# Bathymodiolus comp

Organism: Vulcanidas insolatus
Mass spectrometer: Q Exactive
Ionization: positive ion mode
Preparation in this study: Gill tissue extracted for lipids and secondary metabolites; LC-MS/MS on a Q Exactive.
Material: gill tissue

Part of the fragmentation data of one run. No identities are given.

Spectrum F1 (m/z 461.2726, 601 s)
52.9210|12
91.0576|14
119.0853|16
218.7813|11
221.9498|63
223.9471|123
229.1030|15
269.1328|16
277.9760|28
279.9735|93
305.1105|12
340.7978|26
359.0281|67
366.7748|21
371.2422|25
381.1962|26
389.2500|31
403.2305|19
461.2705|999

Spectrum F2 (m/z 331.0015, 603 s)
98.9846|144
258.8773|24
268.2635|143
269.2668|999
270.2700|105
302.8672|25

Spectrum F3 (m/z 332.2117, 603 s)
98.9846|279
100.9888|12
176.9891|31
242.8640|14
259.8781|29
260.8747|100
261.8556|11
268.2635|125
269.2667|291
270.2698|999
271.2728|106
285.8585|14
286.8540|34
303.8669|39
304.8643|118
322.8380|16
332.2125|434

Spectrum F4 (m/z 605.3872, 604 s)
63.9601|15
90.9770|12
514.1213|18
605.3869|999

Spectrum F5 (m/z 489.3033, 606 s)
184.0731|40
213.2016|9
264.0394|108
336.8060|11
360.0588|12
362.7828|34
365.8460|10
418.9944|11
454.9278|9
489.3026|999

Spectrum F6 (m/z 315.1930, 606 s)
57.0707|35
60.0452|19
90.9771|19
172.9416|59
174.9395|51
176.8677|62
238.8681|133
254.2121|400
254.2484|409
256.8790|999
257.8803|160
258.8792|39
268.2637|37
269.1330|43
269.2668|270
270.2714|44
282.8580|279
283.8598|50
300.8687|886
301.0611|20
301.8711|125
302.8676|79

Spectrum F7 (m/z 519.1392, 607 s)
54.0658|21
72.0903|24
73.0472|75
91.0579|371
105.0504|23
149.0448|147
167.0554|492
169.8992|27
184.0735|27
223.0642|37
225.0430|26
239.0958|118
277.8708|26
281.0507|113
299.0616|999
300.0625|103
301.1416|38
344.9771|260
359.0299|54
360.0279|27
415.0414|31

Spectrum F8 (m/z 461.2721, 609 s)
55.9664|15
73.0070|15
91.0576|19
92.9641|13
221.9508|116
222.9540|15
223.9471|199
267.1324|19
277.9768|28
279.9740|115
287.1449|26
340.7959|26
345.1866|20
353.9318|15
359.0266|79
366.7768|35
367.8444|17
371.2393|20
381.1951|32
389.2502|23
461.2701|999

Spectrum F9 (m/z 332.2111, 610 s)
98.9846|288
100.9886|12
176.9890|27
242.8645|16
258.8775|13
259.8767|35
260.8744|114
268.2635|115
269.2667|288
270.2698|999
271.2726|101
286.8536|39
303.8677|48
304.8645|147
322.8395|15
332.2125|471

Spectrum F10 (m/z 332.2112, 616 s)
66.8890|15
98.9846|287
100.9889|14
176.9893|25
242.8643|16
258.8770|12
259.8778|41
260.8749|103
268.2635|118
269.2670|275
270.2699|999
271.2728|101
286.8542|33
302.8682|11
303.8669|48
304.8646|121
322.8376|18
332.2126|435

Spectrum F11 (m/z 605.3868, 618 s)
66.9688|104
73.9532|12
133.0184|13
605.3878|999

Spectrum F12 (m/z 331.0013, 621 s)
98.9846|155
176.9892|14
258.8773|20
268.2635|153
269.2668|999
270.2699|104
302.8671|24

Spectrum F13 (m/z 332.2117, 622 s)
98.9846|251
176.9894|29
242.8646|14
258.8778|12
259.8780|35
260.8748|105
268.2635|101
269.2668|275
270.2699|999
271.2728|102
286.8538|40
302.8685|11
303.8669|47
304.8648|136
322.8387|18
332.2125|436

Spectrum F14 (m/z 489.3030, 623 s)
128.0515|9
151.1125|10
152.9084|11
184.0735|40
264.0390|105
362.7827|42
489.3022|999

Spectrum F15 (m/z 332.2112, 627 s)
98.9846|238
100.9887|13
176.9891|21
242.8640|16
258.8776|12
259.8774|30
260.8748|98
268.2635|121
269.2667|279
270.2698|999
271.2726|88
285.8560|14
286.8538|36
303.8663|40
304.8643|124
322.8380|15
332.2125|425

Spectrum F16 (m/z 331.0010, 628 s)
98.9846|128
176.9897|11
258.8773|25
268.2634|147
269.2667|999
270.2697|111
302.8669|25

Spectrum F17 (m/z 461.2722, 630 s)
59.0499|14
89.0030|15
89.0603|15
91.0579|14
221.9500|86
223.9470|201
245.7887|13
269.1334|15
279.9736|53
289.6887|17
352.7966|55
359.0286|58
366.7791|17
371.2385|20
381.1981|61
403.2346|19
461.2709|999

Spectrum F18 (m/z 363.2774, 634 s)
57.0706|21
59.0499|27
76.0398|18
95.0861|19
98.9849|25
131.0701|20
200.8724|17
253.0746|61
266.2477|806
267.2511|18
271.0857|25
279.0539|36
297.0646|216
302.2242|999
303.2267|67
316.9904|18
333.6954|17
336.8033|89

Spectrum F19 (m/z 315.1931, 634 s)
57.0707|34
172.9424|49
174.9383|31
176.8679|57
203.0470|20
238.8678|124
254.2119|405
254.2482|365
255.2517|35
256.8788|999
257.8802|141
268.2634|21
269.1320|65
269.2667|277
270.2698|19
282.8578|236
283.2822|36
283.8602|47
297.1811|41
300.8686|954
301.8692|111
302.8680|90

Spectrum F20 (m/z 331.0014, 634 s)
98.9846|122
176.9888|11
258.8774|21
268.2635|146
269.2668|999
270.2699|108
302.8675|29

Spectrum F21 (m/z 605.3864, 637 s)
50.9559|14
56.9073|14
66.0559|14
387.3734|16
427.0648|19
498.7432|19
605.3872|999

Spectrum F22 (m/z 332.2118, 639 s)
98.9846|246
100.9889|11
176.9891|30
242.8644|16
258.8770|12
259.8784|32
260.8749|106
268.2635|128
269.2669|293
270.2699|999
271.2727|97
285.8558|11
286.8537|36
303.8683|42
304.8646|120
313.1475|19
322.8395|13
332.2125|400

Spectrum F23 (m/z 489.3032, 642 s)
50.0434|8
66.9281|8
184.0731|22
264.0399|123
293.2325|11
336.8013|11
362.7810|42
418.9920|10
489.3000|999

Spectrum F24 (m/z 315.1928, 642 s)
81.0706|31
90.9771|19
172.9417|58
174.9399|50
176.8676|93
238.8681|169
254.2122|391
254.2484|425
255.2153|40
256.8788|999
257.8805|165
258.8777|40
268.2646|35
269.1328|54
269.2666|258
270.2698|20
282.8578|264
283.8604|45
297.1788|38
300.8686|902
301.8706|148
302.8671|72

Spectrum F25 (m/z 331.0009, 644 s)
98.9846|143
258.8773|23
268.2633|148
269.2667|999
270.2697|105
302.8667|30

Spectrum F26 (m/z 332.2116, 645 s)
66.9895|21
98.9846|245
176.9890|22
242.8643|13
259.8781|32
260.8747|98
268.2632|120
269.2668|276
270.2698|999
271.2729|91
285.8575|13
286.8538|33
303.8673|44
304.8644|140
322.8391|15
332.2125|435

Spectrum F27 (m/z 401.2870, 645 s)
74.0969|9
119.0470|8
127.0326|230
128.0404|14
149.0602|8
156.0589|37
168.0767|368
168.8421|8
169.0798|11
170.0922|53
181.0864|29
183.0623|8
185.0403|8
200.0488|15
201.0571|69
202.0642|158
219.1738|33
234.0365|70
301.1253|32
355.1246|9
357.1403|177
401.2879|999

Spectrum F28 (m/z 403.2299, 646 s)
59.0499|13
66.9650|27
66.9689|66
69.0705|17
111.1165|14
127.0322|12
149.0227|13
168.0766|22
181.0852|16
185.0801|15
202.0645|10
219.1734|19
252.8815|15
254.8817|15
287.1444|15
310.0108|11
313.1978|17
331.2075|23
345.1870|18
359.1362|131
360.1406|15
403.2291|999

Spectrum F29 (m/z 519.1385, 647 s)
73.0474|45
91.0579|265
121.8482|24
149.0450|123
167.0557|371
184.0733|25
223.0649|29
225.0430|29
239.0942|126
281.0516|114
299.0614|999
300.0636|53
344.9757|218
359.0298|92
405.3833|24
415.0370|33
429.2854|35
439.1845|23
448.1603|26
464.8787|25

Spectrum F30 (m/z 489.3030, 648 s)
67.9370|11
69.0823|8
184.0728|19
211.0927|12
264.0398|104
306.7078|10
336.8025|14
360.0600|14
362.7791|57
440.4535|12
489.2994|999

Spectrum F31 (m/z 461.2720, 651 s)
79.9560|13
154.2038|12
177.1394|15
177.9778|16
220.0363|13
221.9513|19
223.9476|118
269.1314|22
279.9732|30
340.7974|28
347.9791|16
352.7950|25
356.8307|15
359.0284|62
366.7787|26
371.2416|21
381.1961|70
389.2486|55
401.2517|17
461.2706|999

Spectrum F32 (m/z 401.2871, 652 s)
69.0704|9
71.0862|13
111.1171|9
127.0324|260
128.0399|19
149.0598|12
156.0592|19
168.0767|301
170.0928|34
181.0860|16
200.0488|15
201.0565|71
202.0647|138
219.1746|43
234.0355|56
255.1537|8
301.1258|37
355.1682|8
356.0821|9
357.1396|160
358.1447|14
401.2877|999

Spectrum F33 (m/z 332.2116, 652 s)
98.9846|285
176.9888|26
242.8642|15
259.8770|39
260.8747|105
268.2634|116
269.2667|269
270.2698|999
271.2726|90
286.8534|39
303.8673|44
304.8647|137
322.8373|18
332.2124|490

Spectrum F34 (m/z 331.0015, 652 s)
98.9845|147
176.9886|11
258.8772|26
268.2633|150
269.2666|999
270.2697|103
302.8666|31

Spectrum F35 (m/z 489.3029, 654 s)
66.9239|28
66.9275|49
184.0725|15
210.7681|11
264.0406|109
301.1396|10
311.2847|10
347.0486|10
362.7773|15
489.2985|999

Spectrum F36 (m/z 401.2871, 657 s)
57.0706|15
89.0603|9
127.0325|243
128.0397|13
149.0595|15
156.0591|31
168.0767|251
170.0922|33
181.0861|30
200.0490|11
201.0568|88
202.0644|144
215.0063|13
219.1747|34
220.7414|8
234.0373|70
275.2073|8
288.8065|8
301.1251|37
357.1400|136
358.1418|9
401.2876|999

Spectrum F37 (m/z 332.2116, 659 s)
98.9846|279
100.9887|14
176.9895|25
242.8637|15
258.8766|15
259.8773|34
260.8747|114
268.2637|127
269.2666|286
270.2698|999
271.2729|93
285.8572|11
286.8540|33
302.8657|10
303.8674|56
304.8645|146
322.8382|16
332.2125|425

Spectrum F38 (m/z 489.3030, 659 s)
80.9347|10
184.0739|21
264.0394|105
336.8040|14
362.7804|80
489.2975|999

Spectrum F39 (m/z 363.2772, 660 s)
57.0706|22
59.0498|25
81.0704|17
83.0856|14
98.9848|17
106.0808|14
109.1009|14
126.1473|16
159.1160|17
253.0741|21
266.2478|748
267.2509|23
271.0859|26
279.0541|75
297.0351|23
297.0637|186
302.2242|999
303.2278|58
313.2265|15
336.8031|69

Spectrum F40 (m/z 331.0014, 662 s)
98.9846|136
176.9890|11
258.8766|24
268.2633|149
269.2667|999
270.2699|112
302.8669|31

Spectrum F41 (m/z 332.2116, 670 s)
98.9846|239
100.9887|11
176.9892|18
242.8626|16
259.8781|29
260.8749|107
268.2632|125
269.2667|282
270.2697|999
271.2726|102
285.8566|14
286.8539|34
303.8668|43
304.8645|134
322.8380|16
332.2124|444

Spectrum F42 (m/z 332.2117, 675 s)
66.9424|15
98.9845|228
100.9886|12
176.9888|24
242.8647|11
258.8767|14
259.8771|33
260.8745|106
268.2633|112
269.2666|290
270.2697|999
271.2726|97
285.8576|11
286.8539|41
302.8665|11
303.8677|42
304.8643|142
332.2121|444

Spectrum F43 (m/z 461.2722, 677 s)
89.0603|14
89.0987|12
164.0652|13
221.9503|14
223.9471|26
269.1309|14
279.9713|16
287.1460|19
319.6535|13
340.7970|18
345.1885|25
359.0285|28
366.7768|48
371.2386|17
381.1965|82
389.2510|30
417.2194|16
461.2707|999

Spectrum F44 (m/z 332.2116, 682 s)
98.9846|235
176.9892|27
242.8642|16
258.8771|12
259.8773|31
260.8752|124
268.2635|115
269.2669|285
270.2699|999
271.2728|99
286.8535|37
303.8673|51
304.8646|132
322.8390|17
332.2126|429

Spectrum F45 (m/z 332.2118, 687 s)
91.0546|13
98.9846|283
100.9888|17
176.9892|29
242.8643|15
258.8770|15
259.8771|44
260.8747|111
261.8557|10
268.2633|123
269.2667|305
270.2698|999
271.2726|91
286.8541|40
302.8679|13
303.8671|49
304.8643|143
322.8381|12
332.2125|442

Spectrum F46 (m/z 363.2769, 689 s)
57.0708|28
59.0499|26
66.9632|95
66.9670|30
69.0706|21
76.0398|17
84.9955|16
95.0857|17
97.1012|19
109.1012|21
250.0362|16
253.0756|19
266.2479|674
271.0833|25
272.8738|23
279.0527|30
297.0641|213
302.2244|999
303.2282|70
315.0742|22
327.3010|28
336.8045|84

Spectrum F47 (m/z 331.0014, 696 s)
98.9846|152
176.9889|11
258.8773|29
268.2633|147
269.2667|999
270.2697|110
284.8555|11
302.8666|35

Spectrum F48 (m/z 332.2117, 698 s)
91.0546|16
98.9846|289
100.9887|14
176.9888|26
240.2683|17
242.8638|18
258.8773|16
259.8781|38
260.8748|117
268.2633|109
269.2667|292
270.2698|999
271.2726|100
285.8560|15
286.8534|37
302.8665|11
303.8676|53
304.8647|152
322.8386|15
332.2124|462

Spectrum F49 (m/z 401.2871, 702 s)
71.0861|8
81.0704|8
98.9845|7
127.0326|146
128.0405|7
129.0547|6
156.0592|9
168.0768|188
170.0923|28
181.0859|31
185.0376|6
201.0571|47
202.0647|89
215.0076|7
219.1752|24
234.0360|44
301.1267|34
304.9502|9
355.2114|9
357.1401|111
358.1430|7
401.2878|999

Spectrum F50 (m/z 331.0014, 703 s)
98.9846|165
176.9891|12
258.8769|33
268.2634|151
269.2667|999
270.2699|108
302.8670|35

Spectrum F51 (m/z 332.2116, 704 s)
58.0658|12
91.0546|11
98.9846|267
100.9889|12
176.9888|29
240.2681|18
242.8641|11
258.8777|14
259.8775|39
260.8748|141
268.2635|118
269.2668|285
270.2698|999
271.2726|94
286.8546|41
302.8666|14
303.8677|57
304.8647|159
322.8383|22
332.2125|489

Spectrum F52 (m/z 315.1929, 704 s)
90.9770|39
172.9422|59
174.9395|41
176.8681|74
187.1116|32
203.0470|29
238.8685|143
245.0797|28
254.2118|377
254.2480|320
256.8788|999
257.8802|159
258.8780|30
269.1326|36
269.2665|179
270.2695|35
282.8584|243
283.2825|29
283.8596|39
300.8687|849
301.8699|149
302.8672|84

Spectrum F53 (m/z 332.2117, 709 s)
91.0543|23
98.9846|319
100.9887|13
176.9890|30
240.2692|26
242.8631|24
258.8775|18
259.8782|47
260.8747|136
268.2633|127
269.2668|287
270.2699|999
271.2725|104
286.8541|40
302.8671|16
303.8676|52
304.8645|168
322.8384|17
332.2125|551

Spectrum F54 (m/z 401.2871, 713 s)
57.0706|9
69.0705|6
111.1168|7
127.0326|151
128.0408|9
149.0603|7
156.0588|10
168.0768|193
170.0923|33
181.0851|12
200.0484|6
201.0569|51
202.0648|85
215.0072|9
219.1745|35
234.0372|37
239.0066|6
301.1259|27
355.1698|6
357.1402|127
358.1435|11
401.2878|999

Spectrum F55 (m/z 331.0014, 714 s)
85.0892|11
98.9846|163
176.9894|17
258.8773|27
268.2635|145
269.2667|999
270.2697|103
284.8560|11
302.8671|36

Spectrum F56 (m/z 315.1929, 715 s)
57.0707|33
90.9773|28
95.0861|28
149.9613|28
172.9422|59
174.9396|39
176.8681|79
238.8679|171
254.2121|405
254.2483|324
255.2155|32
256.8789|999
257.8802|142
258.8786|34
269.2669|195
272.8734|30
282.8581|263
283.2833|37
283.8611|34
300.8687|881
301.8699|140
302.8666|97

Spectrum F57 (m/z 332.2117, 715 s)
91.0546|15
98.9846|314
100.9888|11
176.9892|27
180.8645|12
240.2684|21
242.8637|27
258.8774|21
259.8779|47
260.8747|160
268.2632|124
269.2667|305
270.2698|999
271.2725|97
285.8582|18
286.8533|46
303.8672|62
304.8645|173
322.8396|19
332.2125|538

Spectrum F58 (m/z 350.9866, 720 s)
59.0499|110
89.0596|17
97.1021|20
99.0811|21
101.0601|891
109.1021|23
139.0156|285
141.1512|20
196.9743|46
212.8722|42
215.0223|25
228.8795|19
258.8768|29
272.9816|188
274.8721|309
274.9787|321
290.2455|999
291.2526|20
292.2607|32
326.8352|29
336.2743|40
350.9865|442

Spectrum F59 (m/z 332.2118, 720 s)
91.0546|24
98.9846|301
100.9886|12
176.9891|26
240.2686|30
242.8645|16
258.8780|20
259.8781|50
260.8749|149
268.2637|119
269.2670|278
270.2699|999
271.2731|88
286.8546|56
302.8665|15
303.8672|55
304.8646|183
322.8398|20
332.2126|550

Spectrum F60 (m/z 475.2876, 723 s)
67.9616|542
117.0022|659
122.9544|629
317.2018|813
353.1279|824
429.2834|999

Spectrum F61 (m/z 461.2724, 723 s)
67.0230|68
67.0269|26
111.0860|12
145.8286|12
167.0557|13
223.8206|12
267.1339|16
269.1313|22
287.1467|13
330.2276|16
340.7975|27
345.1856|12
352.7960|30
359.0269|72
371.2394|25
381.1989|106
389.2507|60
461.2708|999

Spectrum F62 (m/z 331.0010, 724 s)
98.9846|164
176.9892|14
258.8769|36
268.2634|150
269.2667|999
270.2697|108
284.8560|11
302.8667|45

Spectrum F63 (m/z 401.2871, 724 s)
57.0705|8
127.0326|135
128.0401|9
149.0592|6
156.0585|9
168.0766|171
169.0805|6
170.0925|25
181.0856|17
200.0497|7
201.0574|33
202.0645|80
215.0068|8
219.1745|27
234.0367|45
301.1273|32
355.2079|8
357.1401|116
358.1451|11
373.1340|6
386.8016|7
401.2874|999
